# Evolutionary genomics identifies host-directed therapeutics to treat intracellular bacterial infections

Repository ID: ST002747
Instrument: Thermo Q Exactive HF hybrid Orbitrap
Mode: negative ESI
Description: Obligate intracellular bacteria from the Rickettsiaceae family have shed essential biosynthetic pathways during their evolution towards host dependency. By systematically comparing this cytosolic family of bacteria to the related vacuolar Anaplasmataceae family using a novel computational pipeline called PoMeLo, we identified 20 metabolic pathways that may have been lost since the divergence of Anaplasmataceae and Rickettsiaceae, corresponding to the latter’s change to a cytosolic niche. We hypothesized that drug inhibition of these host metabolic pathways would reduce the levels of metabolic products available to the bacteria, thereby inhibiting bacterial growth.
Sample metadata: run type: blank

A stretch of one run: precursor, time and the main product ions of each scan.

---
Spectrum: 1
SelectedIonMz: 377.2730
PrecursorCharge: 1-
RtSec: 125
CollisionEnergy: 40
productMz: [76.9773, 86.0198, 123.0211, 301.7849]
relInt: [48, 51, 44, 100]

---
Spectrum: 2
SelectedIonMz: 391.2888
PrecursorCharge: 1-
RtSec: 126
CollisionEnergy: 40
productMz: [59.0125, 96.1099, 238.7425]
relInt: [100, 2, 2]

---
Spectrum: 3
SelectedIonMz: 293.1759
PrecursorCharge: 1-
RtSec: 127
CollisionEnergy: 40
productMz: [96.9592, 136.0886, 192.1152, 193.1594, 220.1465, 221.1542, 236.1050, 249.1869, 274.8820, 293.1780]
relInt: [26, 26, 30, 83, 55, 100, 78, 25, 23, 71]

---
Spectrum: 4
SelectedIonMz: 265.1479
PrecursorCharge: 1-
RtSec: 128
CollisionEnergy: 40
productMz: [53.0093, 65.0645, 84.0416, 96.9588, 132.1622, 265.1487]
relInt: [7, 8, 8, 100, 8, 90]

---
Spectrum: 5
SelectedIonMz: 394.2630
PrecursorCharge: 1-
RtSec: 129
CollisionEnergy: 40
productMz: [56.0326, 58.8685, 61.9873, 90.6928, 95.8432, 100.5608, 107.7538, 174.2965, 255.6553]
relInt: [25, 23, 100, 26, 23, 24, 26, 29, 26]

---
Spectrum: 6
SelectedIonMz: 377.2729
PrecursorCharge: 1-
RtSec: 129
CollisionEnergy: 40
productMz: [90.5674, 121.6725, 147.8953, 270.4506, 301.7689, 301.8036]
relInt: [53, 56, 53, 60, 52, 100]

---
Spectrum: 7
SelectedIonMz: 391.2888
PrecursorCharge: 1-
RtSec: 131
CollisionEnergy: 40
productMz: [59.0125, 301.7883, 334.0397]
relInt: [100, 3, 2]

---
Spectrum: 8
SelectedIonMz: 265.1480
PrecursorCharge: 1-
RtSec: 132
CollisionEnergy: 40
productMz: [53.0045, 56.9247, 92.9528, 96.9589, 265.1478]
relInt: [7, 6, 8, 96, 100]

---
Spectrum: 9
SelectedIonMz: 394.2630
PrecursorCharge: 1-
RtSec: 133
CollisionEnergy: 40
productMz: [61.9871, 76.8762, 301.7792, 301.8149]
relInt: [100, 30, 67, 38]

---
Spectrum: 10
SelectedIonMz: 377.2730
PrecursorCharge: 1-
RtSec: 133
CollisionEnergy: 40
productMz: [51.0546, 98.0241, 301.7872, 332.0040]
relInt: [51, 47, 100, 57]

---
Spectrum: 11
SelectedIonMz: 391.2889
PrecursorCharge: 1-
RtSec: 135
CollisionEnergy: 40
productMz: [59.0125, 301.7714, 301.8053]
relInt: [100, 2, 3]

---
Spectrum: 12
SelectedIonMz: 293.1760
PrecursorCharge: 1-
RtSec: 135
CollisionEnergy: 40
productMz: [96.9591, 136.0886, 192.1158, 193.1587, 220.1462, 221.1542, 236.1053, 249.1859, 274.8811, 293.1775]
relInt: [36, 30, 30, 64, 44, 100, 67, 32, 15, 80]

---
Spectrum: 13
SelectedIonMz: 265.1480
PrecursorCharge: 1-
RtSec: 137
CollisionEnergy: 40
productMz: [55.0465, 86.8741, 96.9590, 265.1476]
relInt: [7, 6, 100, 93]

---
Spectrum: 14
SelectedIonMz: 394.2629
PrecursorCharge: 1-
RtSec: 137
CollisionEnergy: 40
productMz: [61.9873, 170.8023, 183.2779, 185.6628, 301.7954]
relInt: [100, 30, 25, 27, 30]

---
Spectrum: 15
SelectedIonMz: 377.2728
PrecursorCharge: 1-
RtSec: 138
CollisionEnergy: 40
productMz: [57.0781, 73.0881, 184.1597, 246.0155, 301.7845, 328.7428]
relInt: [41, 44, 40, 41, 100, 59]

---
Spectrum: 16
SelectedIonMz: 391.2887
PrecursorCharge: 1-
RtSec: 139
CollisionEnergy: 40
productMz: [59.0125, 331.2672]
relInt: [100, 3]

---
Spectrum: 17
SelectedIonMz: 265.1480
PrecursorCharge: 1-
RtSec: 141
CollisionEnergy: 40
productMz: [50.4344, 77.6339, 96.9588, 126.5525, 151.0151, 167.4146, 265.1479]
relInt: [6, 7, 100, 6, 6, 6, 81]

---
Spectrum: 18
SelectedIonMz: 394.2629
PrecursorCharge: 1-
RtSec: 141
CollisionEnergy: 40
productMz: [61.9872, 133.8783, 179.0457, 301.7900]
relInt: [100, 34, 32, 73]

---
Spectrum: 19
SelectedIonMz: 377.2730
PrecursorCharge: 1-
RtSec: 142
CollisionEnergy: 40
productMz: [86.8680, 123.8864, 180.0063, 218.1200, 301.7968, 371.1185]
relInt: [99, 100, 94, 89, 94, 90]

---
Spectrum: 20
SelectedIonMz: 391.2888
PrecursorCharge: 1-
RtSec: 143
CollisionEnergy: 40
productMz: [59.0126, 301.8034]
relInt: [100, 3]

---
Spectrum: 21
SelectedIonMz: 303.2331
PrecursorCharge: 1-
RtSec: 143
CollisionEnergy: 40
productMz: [259.2437, 303.2331]
relInt: [13, 100]

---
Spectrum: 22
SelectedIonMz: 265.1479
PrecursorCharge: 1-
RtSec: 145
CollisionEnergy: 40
productMz: [96.9589, 182.0423, 242.1512, 257.2631, 265.1477]
relInt: [100, 6, 6, 7, 97]

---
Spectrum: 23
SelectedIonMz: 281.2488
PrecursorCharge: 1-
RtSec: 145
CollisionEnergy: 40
productMz: [81.1017, 281.2484]
relInt: [1, 100]

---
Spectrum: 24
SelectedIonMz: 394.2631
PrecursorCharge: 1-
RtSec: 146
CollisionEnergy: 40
productMz: [61.9872, 75.8981, 128.0593, 215.7540, 251.1560]
relInt: [100, 22, 25, 23, 27]

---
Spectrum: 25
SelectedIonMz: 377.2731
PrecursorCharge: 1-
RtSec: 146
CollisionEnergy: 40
productMz: [67.6646, 83.0185, 91.0272, 108.3509, 282.5443, 301.7931]
relInt: [58, 60, 58, 60, 59, 100]

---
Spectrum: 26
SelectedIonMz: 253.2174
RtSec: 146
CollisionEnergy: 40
productMz: [188.8614, 253.2174]
relInt: [2, 100]

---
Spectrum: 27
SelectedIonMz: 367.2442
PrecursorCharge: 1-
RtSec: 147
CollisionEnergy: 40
productMz: [53.9858, 110.0485, 182.8185, 202.9864, 231.0018, 301.7967]
relInt: [44, 45, 52, 100, 51, 83]

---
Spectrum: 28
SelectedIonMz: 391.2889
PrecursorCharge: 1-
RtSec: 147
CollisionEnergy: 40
productMz: [59.0126, 301.7979, 331.2697]
relInt: [100, 3, 3]

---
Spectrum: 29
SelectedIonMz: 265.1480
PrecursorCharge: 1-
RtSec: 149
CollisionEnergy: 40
productMz: [69.2935, 83.3284, 96.9589, 120.3788, 265.1479]
relInt: [6, 5, 98, 6, 100]

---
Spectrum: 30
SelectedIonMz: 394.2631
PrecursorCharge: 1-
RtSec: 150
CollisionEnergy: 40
productMz: [61.9872, 126.1507, 150.1781, 301.7855]
relInt: [100, 23, 22, 59]

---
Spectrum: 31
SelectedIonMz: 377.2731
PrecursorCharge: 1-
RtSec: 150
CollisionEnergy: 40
productMz: [151.8524, 301.7725, 301.8047, 374.7895]
relInt: [68, 93, 100, 74]

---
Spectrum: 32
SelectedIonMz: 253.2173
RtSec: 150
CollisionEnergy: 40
productMz: [59.9807, 253.2173]
relInt: [2, 100]

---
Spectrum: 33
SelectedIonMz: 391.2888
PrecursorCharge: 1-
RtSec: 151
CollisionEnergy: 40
productMz: [59.0125, 301.7847, 331.2675]
relInt: [100, 3, 3]

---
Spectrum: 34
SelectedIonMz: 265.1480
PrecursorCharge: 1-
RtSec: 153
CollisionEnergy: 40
productMz: [80.0474, 96.9589, 215.2547, 265.1485]
relInt: [6, 100, 7, 91]

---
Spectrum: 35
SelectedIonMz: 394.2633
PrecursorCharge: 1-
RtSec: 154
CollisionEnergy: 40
productMz: [61.9872, 156.1858, 172.0934, 301.8014]
relInt: [100, 23, 22, 28]

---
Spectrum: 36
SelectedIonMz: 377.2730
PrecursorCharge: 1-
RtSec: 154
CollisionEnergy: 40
productMz: [132.5645, 145.4510, 195.7138, 204.6405, 224.1230]
relInt: [82, 88, 89, 100, 88]

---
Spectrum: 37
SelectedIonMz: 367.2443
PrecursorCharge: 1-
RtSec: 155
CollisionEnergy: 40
productMz: [65.9521, 75.1031, 172.9926, 270.8068, 275.9724, 312.1284]
relInt: [77, 82, 100, 87, 82, 96]

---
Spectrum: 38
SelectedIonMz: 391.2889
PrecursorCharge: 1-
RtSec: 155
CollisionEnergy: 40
productMz: [59.0125, 301.7874]
relInt: [100, 4]

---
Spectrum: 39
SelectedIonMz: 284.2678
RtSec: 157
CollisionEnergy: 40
productMz: [86.5289, 124.4658, 135.0458, 158.5408, 222.3699, 284.2679]
relInt: [5, 5, 6, 6, 7, 100]

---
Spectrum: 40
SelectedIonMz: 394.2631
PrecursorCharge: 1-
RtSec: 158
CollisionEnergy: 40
productMz: [61.9873, 80.1524, 86.0583, 90.4349, 102.8091, 114.8199, 301.7832]
relInt: [100, 25, 23, 25, 22, 21, 40]

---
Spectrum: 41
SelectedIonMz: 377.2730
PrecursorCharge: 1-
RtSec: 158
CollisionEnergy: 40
productMz: [54.4476, 62.5569, 107.4475, 132.2047, 301.7869, 330.3039]
relInt: [73, 76, 82, 71, 100, 80]

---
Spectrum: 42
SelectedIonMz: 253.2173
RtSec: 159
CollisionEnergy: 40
productMz: [100.0871, 253.2172]
relInt: [2, 100]

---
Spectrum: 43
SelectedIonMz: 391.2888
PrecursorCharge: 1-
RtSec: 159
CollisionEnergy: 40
productMz: [59.0125, 301.7942, 331.2683]
relInt: [100, 3, 2]

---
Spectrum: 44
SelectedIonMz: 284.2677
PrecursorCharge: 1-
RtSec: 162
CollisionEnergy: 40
productMz: [54.8253, 60.0655, 99.5308, 102.8169, 110.3001, 134.0549, 154.5720, 183.7467, 215.6348, 284.2679]
relInt: [4, 4, 4, 4, 4, 4, 4, 6, 5, 100]

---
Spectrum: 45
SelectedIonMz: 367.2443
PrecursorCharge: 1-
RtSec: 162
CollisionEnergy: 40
productMz: [55.3199, 62.4997, 98.1054, 99.8244, 215.7157, 217.0035, 283.4977, 301.7783]
relInt: [71, 69, 77, 79, 84, 93, 90, 100]

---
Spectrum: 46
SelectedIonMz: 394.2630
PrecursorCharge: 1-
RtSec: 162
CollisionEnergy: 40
productMz: [59.0128, 61.9873, 88.8820, 189.1091, 301.2281, 301.8039]
relInt: [51, 100, 26, 40, 33, 62]

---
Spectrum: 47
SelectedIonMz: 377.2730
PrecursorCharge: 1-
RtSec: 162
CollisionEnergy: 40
productMz: [83.9481, 237.1357, 259.0405, 301.7809]
relInt: [56, 63, 74, 100]

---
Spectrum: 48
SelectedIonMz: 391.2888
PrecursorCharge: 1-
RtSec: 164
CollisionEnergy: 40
productMz: [59.0126, 154.9481, 301.7877]
relInt: [100, 2, 3]

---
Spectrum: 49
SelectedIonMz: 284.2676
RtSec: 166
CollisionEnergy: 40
productMz: [83.3511, 110.5579, 117.3736, 165.1010, 284.2679]
relInt: [3, 4, 4, 5, 100]

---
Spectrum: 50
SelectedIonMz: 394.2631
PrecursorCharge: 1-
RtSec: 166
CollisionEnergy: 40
productMz: [61.9871, 70.9950, 139.9020, 239.8710, 301.8026]
relInt: [100, 21, 20, 21, 35]

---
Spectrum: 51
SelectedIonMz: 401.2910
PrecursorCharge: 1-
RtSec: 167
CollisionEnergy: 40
productMz: [64.0199, 108.0804, 141.1827, 141.9437, 293.0593, 301.8120]
relInt: [79, 100, 81, 83, 86, 98]

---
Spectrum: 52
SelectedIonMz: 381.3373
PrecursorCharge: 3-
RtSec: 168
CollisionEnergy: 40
productMz: [105.7344, 113.0860, 174.9915, 176.5618, 217.0028, 301.7974, 381.3372, 824.5300, 1135.6287]
relInt: [6, 5, 5, 6, 19, 8, 100, 6, 7]

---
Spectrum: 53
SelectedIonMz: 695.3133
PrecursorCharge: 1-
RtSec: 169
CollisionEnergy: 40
productMz: [59.0125, 301.7709, 301.8024, 397.8025, 499.7439, 695.3162]
relInt: [100, 25, 26, 20, 23, 31]

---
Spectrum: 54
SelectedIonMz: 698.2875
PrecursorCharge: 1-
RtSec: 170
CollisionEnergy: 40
productMz: [54.0429, 61.9871, 101.0328, 233.1697, 301.7819, 307.8555, 351.9352, 646.8151]
relInt: [7, 100, 9, 10, 24, 8, 9, 10]

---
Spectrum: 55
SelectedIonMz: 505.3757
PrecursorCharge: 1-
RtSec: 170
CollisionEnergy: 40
productMz: [59.0126, 101.0991, 213.9887, 301.8001]
relInt: [100, 38, 37, 69]

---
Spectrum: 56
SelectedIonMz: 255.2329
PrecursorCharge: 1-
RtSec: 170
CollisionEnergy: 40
productMz: [255.1682, 255.2328, 255.2828, 255.2953]
relInt: [1, 100, 1, 1]

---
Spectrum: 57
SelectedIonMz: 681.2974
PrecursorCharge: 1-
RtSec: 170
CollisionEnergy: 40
productMz: [78.9581, 200.9489, 217.8690, 280.9805, 301.7782, 301.8099, 642.8754, 681.2959]
relInt: [53, 42, 47, 47, 77, 63, 51, 100]

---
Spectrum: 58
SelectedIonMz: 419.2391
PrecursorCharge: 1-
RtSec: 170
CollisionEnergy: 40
productMz: [59.0126, 104.9454, 255.2332, 301.8044, 337.2355]
relInt: [100, 20, 89, 37, 75]

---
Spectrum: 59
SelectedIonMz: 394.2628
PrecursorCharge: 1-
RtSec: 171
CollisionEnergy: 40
productMz: [60.9988, 61.9869, 138.0153, 246.2072, 301.7811]
relInt: [15, 100, 14, 15, 32]

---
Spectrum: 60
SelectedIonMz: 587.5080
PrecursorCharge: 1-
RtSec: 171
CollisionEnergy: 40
productMz: [70.0480, 179.8499, 255.2322, 306.1581, 355.9266, 402.6992]
relInt: [13, 15, 100, 15, 14, 12]

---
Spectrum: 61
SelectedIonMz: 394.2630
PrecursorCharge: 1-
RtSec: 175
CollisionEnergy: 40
productMz: [56.0204, 61.9870, 144.8591, 160.8700, 301.7805]
relInt: [11, 100, 12, 12, 22]

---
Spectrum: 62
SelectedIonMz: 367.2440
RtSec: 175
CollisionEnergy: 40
productMz: [151.8931, 202.9874, 301.8082]
relInt: [89, 100, 79]

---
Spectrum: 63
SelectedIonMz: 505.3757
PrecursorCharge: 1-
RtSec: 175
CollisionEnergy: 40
productMz: [59.0124, 301.8056, 369.2834, 484.2311]
relInt: [100, 23, 21, 22]

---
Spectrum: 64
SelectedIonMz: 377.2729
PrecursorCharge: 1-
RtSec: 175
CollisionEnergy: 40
productMz: [55.2195, 63.5170, 64.0440, 96.2300, 146.4008, 166.6871, 244.9455]
relInt: [88, 84, 99, 80, 100, 87, 96]

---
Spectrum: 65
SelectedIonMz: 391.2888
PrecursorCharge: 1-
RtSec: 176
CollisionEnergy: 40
productMz: [59.0125]
relInt: [100]

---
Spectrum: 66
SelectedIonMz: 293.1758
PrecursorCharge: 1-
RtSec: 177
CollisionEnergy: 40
productMz: [96.9590, 136.0886, 192.1151, 193.1590, 220.1459, 221.1542, 236.1049, 249.1864, 274.8813, 293.1771]
relInt: [44, 27, 29, 69, 57, 100, 70, 26, 17, 81]

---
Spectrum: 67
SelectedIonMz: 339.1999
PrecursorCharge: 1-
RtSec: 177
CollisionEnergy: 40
productMz: [82.9767, 183.0116, 186.1057, 223.1882, 339.1992]
relInt: [7, 42, 7, 8, 100]

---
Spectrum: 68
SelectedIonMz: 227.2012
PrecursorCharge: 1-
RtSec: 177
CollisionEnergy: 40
productMz: [107.1352, 184.1913, 187.9955, 194.0555, 227.2017]
relInt: [11, 11, 11, 11, 100]

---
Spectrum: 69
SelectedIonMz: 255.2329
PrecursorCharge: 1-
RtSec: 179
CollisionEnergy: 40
productMz: [154.9463, 255.2329]
relInt: [2, 100]

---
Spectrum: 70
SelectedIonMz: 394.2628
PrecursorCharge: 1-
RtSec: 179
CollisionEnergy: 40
productMz: [59.0128, 61.9871, 66.9296, 142.8959, 152.0235, 166.9066, 301.7892]
relInt: [12, 100, 13, 11, 12, 11, 31]

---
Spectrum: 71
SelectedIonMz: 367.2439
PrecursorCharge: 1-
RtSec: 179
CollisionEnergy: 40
productMz: [202.9877, 206.0384, 301.7784, 301.8118]
relInt: [52, 48, 100, 54]

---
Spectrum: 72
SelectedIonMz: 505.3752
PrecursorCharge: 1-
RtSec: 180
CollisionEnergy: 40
productMz: [59.0128, 81.5726, 106.6584, 134.6088, 157.6319, 301.8069, 445.3567]
relInt: [100, 26, 29, 27, 28, 30, 32]

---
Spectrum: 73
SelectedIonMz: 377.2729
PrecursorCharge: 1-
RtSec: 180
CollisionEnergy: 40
productMz: [54.0638, 61.1555, 67.0783, 67.4051, 75.3908, 77.7092, 99.4921, 124.5882, 301.7928, 372.4775]
relInt: [75, 70, 67, 81, 97, 71, 80, 75, 100, 91]

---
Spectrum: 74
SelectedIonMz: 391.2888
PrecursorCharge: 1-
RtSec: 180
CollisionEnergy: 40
productMz: [59.0125]
relInt: [100]

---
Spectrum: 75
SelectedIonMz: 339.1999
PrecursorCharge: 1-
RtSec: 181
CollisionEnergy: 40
productMz: [55.4467, 60.1722, 67.1501, 183.0120, 201.7276, 301.7834, 339.2003]
relInt: [6, 5, 5, 46, 6, 9, 100]

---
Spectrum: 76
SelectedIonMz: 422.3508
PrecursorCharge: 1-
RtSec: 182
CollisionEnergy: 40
productMz: [50.2399, 59.0127, 86.3521, 121.2996, 132.1412, 229.6540, 301.7946]
relInt: [17, 100, 20, 22, 19, 19, 39]

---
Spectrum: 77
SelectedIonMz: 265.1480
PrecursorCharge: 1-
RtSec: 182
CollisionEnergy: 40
productMz: [82.8478, 91.5625, 96.9589, 109.8332, 142.4699, 169.7358, 229.8779, 265.1479]
relInt: [4, 4, 100, 4, 4, 4, 4, 81]

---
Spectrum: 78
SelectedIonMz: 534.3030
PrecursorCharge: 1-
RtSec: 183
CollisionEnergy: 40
productMz: [168.2173, 292.8976, 301.7900, 312.2898, 433.9001]
relInt: [18, 21, 23, 100, 22]

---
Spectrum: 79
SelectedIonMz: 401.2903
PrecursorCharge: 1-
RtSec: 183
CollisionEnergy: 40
productMz: [164.1676, 203.7953, 301.8010, 323.2404]
relInt: [63, 66, 100, 66]

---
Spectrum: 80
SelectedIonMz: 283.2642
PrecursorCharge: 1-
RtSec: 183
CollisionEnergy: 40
productMz: [59.0126, 283.2642]
relInt: [1, 100]

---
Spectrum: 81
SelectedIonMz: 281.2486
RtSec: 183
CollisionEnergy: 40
productMz: [70.3105, 281.2486]
relInt: [1, 100]

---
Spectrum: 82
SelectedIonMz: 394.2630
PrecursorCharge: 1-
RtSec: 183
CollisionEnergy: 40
productMz: [59.0126, 61.9870, 72.1296, 90.7899, 301.7967]
relInt: [12, 100, 7, 8, 12]

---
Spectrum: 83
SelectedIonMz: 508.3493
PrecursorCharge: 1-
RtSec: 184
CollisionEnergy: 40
productMz: [61.9872, 102.9461, 301.7997, 396.9836]
relInt: [100, 41, 74, 37]

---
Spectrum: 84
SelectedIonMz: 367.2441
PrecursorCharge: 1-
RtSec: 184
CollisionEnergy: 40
productMz: [59.0126, 71.9578, 221.8959, 301.7716, 301.8086, 335.9544]
relInt: [60, 51, 46, 100, 94, 54]

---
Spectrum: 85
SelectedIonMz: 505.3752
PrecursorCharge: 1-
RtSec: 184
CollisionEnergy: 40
productMz: [51.0249, 59.0126, 97.8608, 301.7802, 405.9815]
relInt: [10, 100, 13, 27, 12]

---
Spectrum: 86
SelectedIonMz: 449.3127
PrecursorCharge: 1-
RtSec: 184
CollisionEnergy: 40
productMz: [67.9444, 255.7277, 301.7965, 410.6920]
relInt: [75, 91, 100, 78]

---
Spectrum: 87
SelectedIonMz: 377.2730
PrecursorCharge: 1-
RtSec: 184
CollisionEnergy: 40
productMz: [50.0821, 50.2186, 67.2495, 80.4254, 85.3805, 126.8040, 133.1480, 167.0125, 174.4686, 366.7468]
relInt: [73, 82, 76, 85, 85, 92, 84, 100, 89, 98]

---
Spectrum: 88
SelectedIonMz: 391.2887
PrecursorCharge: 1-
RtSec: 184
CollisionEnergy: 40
productMz: [59.0126, 331.2665]
relInt: [100, 2]

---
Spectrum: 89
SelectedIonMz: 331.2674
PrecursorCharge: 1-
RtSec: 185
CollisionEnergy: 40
productMz: [60.9738, 76.9692, 105.8715, 295.2474, 301.8102, 313.2575, 331.2665]
relInt: [8, 12, 8, 16, 10, 25, 100]

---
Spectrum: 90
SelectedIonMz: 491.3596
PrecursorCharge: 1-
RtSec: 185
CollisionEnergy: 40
productMz: [69.5175, 86.0229, 92.1868, 129.7750, 140.3731, 143.1935, 151.8532, 160.2746, 208.1583, 274.5250]
relInt: [89, 99, 87, 89, 95, 80, 80, 94, 87, 100]

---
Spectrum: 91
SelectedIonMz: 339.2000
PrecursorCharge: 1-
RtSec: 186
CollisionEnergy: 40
productMz: [53.1395, 125.3647, 183.0110, 301.7899, 339.1996]
relInt: [6, 5, 40, 12, 100]

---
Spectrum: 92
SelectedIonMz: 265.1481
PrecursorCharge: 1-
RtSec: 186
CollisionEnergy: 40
productMz: [79.9562, 96.9588, 100.0081, 130.0568, 236.9429, 265.1476]
relInt: [5, 100, 4, 4, 4, 89]

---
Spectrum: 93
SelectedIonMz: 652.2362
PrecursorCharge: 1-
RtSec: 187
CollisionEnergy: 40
productMz: [92.9165, 101.0126, 213.2377, 251.2383, 269.0781, 295.2282, 301.7982, 313.2361]
relInt: [28, 29, 28, 89, 25, 46, 100, 46]

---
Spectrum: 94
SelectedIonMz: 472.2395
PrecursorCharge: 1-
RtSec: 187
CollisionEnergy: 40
productMz: [61.9870, 126.9101, 301.7950, 388.1212]
relInt: [100, 20, 26, 18]

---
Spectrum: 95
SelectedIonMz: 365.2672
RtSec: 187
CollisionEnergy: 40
productMz: [59.0125, 94.8612, 283.2645, 301.7822, 351.1370, 365.2673]
relInt: [16, 14, 100, 18, 15, 27]

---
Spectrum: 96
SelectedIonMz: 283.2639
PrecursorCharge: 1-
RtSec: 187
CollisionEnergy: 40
productMz: [283.2256, 283.2637, 283.3376]
relInt: [1, 100, 1]

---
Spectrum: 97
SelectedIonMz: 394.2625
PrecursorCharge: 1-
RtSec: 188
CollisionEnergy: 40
productMz: [59.0126, 61.9870, 75.1425, 76.1829, 145.7158, 171.2574, 227.4376, 236.5328, 301.7744]
relInt: [10, 100, 7, 8, 8, 10, 9, 7, 10]

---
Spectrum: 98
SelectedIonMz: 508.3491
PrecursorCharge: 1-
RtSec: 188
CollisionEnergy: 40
productMz: [61.9872, 90.0261, 105.9636, 153.1398, 275.7312, 301.7815, 325.0387]
relInt: [100, 34, 34, 36, 36, 47, 37]

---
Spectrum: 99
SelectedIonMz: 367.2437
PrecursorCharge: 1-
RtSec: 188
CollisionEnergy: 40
productMz: [202.9871, 286.8493, 301.7854]
relInt: [46, 32, 100]

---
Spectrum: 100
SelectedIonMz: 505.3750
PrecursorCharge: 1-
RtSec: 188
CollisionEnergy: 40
productMz: [59.0126, 65.0525, 142.9951, 169.8345, 250.9295, 301.8091]
relInt: [100, 11, 12, 11, 13, 26]
